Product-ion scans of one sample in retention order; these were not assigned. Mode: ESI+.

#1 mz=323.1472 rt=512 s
above 50% of base peak	323.148
10-50%	213.054, 227.063, 241.053, 269.087, 271.101, 281.082, 299.091
below 10%	115.051, 157.062, 171.042, 202.173, 227.115, 237.112, 237.149, 239.073, 250.195, 251.127, 253.078, 267.032, 283.095, 283.122, 285.041, 296.138, 298.145, 299.125, 321.142, 321.238

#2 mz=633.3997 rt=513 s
above 50% of base peak	633.392
10-50%	81.069, 109.101, 131.086, 135.080, 145.101, 171.114, 229.141, 277.219, 312.153, 314.274, 327.061, 335.135, 335.260, 403.175, 420.203, 461.287, 467.373, 468.369, 499.210, 532.212, 546.229, 573.208, 590.272, 615.393, 616.395, 619.261, 631.384

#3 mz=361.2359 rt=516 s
above 50% of base peak	361.238
below 10%	109.068, 118.081, 125.087, 136.123, 142.075, 149.092, 159.033, 171.043, 173.115, 189.127, 191.039, 191.104, 211.110, 212.976, 230.081, 244.212, 245.046, 266.070, 291.054, 293.010, 302.157, 326.074, 335.195, 359.118, 359.219, 359.257, 359.369

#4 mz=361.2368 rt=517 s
above 50% of base peak	361.237
below 10%	83.085, 91.040, 95.082, 121.099, 123.081, 134.078, 177.052, 187.094, 197.068, 199.043, 203.089, 211.108, 250.132, 259.080, 259.166, 263.107, 287.123, 320.090, 326.074, 335.014, 336.879, 336.997, 341.087, 348.203, 359.115, 359.136, 359.201

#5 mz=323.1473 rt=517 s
above 50% of base peak	323.147
10-50%	211.079, 281.076, 299.086
below 10%	93.074, 120.088, 123.038, 145.100, 157.054, 179.011, 182.074, 219.167, 231.067, 233.124, 238.113, 263.165, 270.153, 271.093, 277.221, 282.089, 285.109, 297.117, 300.062, 303.249, 309.173, 315.195, 320.081, 321.248

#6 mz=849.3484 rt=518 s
above 50% of base peak	607.255
10-50%	547.235, 575.230, 608.260, 845.500, 846.507, 849.351
below 10%	249.101, 313.273, 502.195, 519.235, 531.231, 548.237, 576.231, 595.397, 609.257, 847.513

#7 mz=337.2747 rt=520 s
above 50% of base peak	337.272
10-50%	79.055, 83.082, 109.102, 134.103, 189.169, 301.287, 319.295
below 10%	85.101, 95.084, 97.099, 120.087, 121.063, 133.099, 135.117, 140.157, 165.167, 171.119, 200.165, 216.131, 221.106, 249.229, 254.262, 271.040, 280.078, 291.208, 320.312, 321.077

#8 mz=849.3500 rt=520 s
above 50% of base peak	595.399, 607.255, 608.258, 845.503
10-50%	211.122, 275.199, 293.212, 313.279, 337.267, 349.237, 367.250, 377.261, 493.330, 532.235, 547.230, 548.230, 575.232, 576.240, 587.468, 605.481, 846.497, 847.520, 849.351
below 10%	133.100, 213.056, 513.222, 529.224, 588.462

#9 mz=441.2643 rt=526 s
above 50% of base peak	183.042, 313.275, 441.267
10-50%	127.016, 155.010, 201.053, 273.077, 314.275, 337.206, 393.240, 403.188, 421.269
below 10%	98.984, 109.099, 124.048, 319.197, 338.212, 355.214, 377.266, 381.207, 394.238, 404.192, 439.250, 439.326, 439.357

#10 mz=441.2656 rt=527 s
above 50% of base peak	183.043, 313.276, 441.265
10-50%	127.017, 155.010, 273.076, 314.280, 319.197, 337.203, 393.231, 403.186
below 10%	98.986, 109.102, 110.033, 121.097, 124.053, 137.056, 184.044, 201.051, 223.094, 274.076, 315.281, 377.271, 381.206, 404.193, 421.273, 439.249, 439.322

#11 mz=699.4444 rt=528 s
above 50% of base peak	697.429, 699.446
10-50%	333.204, 389.230
below 10%	377.266, 390.238, 601.379, 696.412, 697.320

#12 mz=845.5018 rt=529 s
above 50% of base peak	845.502
10-50%	843.490
below 10%	243.087, 313.268, 335.256, 349.200, 519.294, 520.297, 535.277, 549.270, 567.279, 605.242, 606.238, 607.256, 825.467, 826.484, 827.490, 841.479, 842.530

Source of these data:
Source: Citrus sinensis
MS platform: maXis 4G
Preparation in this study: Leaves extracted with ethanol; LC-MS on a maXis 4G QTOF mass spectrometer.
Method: maXis 4G LC-MS
Material: leaf
Extract: ethanol
Dataset: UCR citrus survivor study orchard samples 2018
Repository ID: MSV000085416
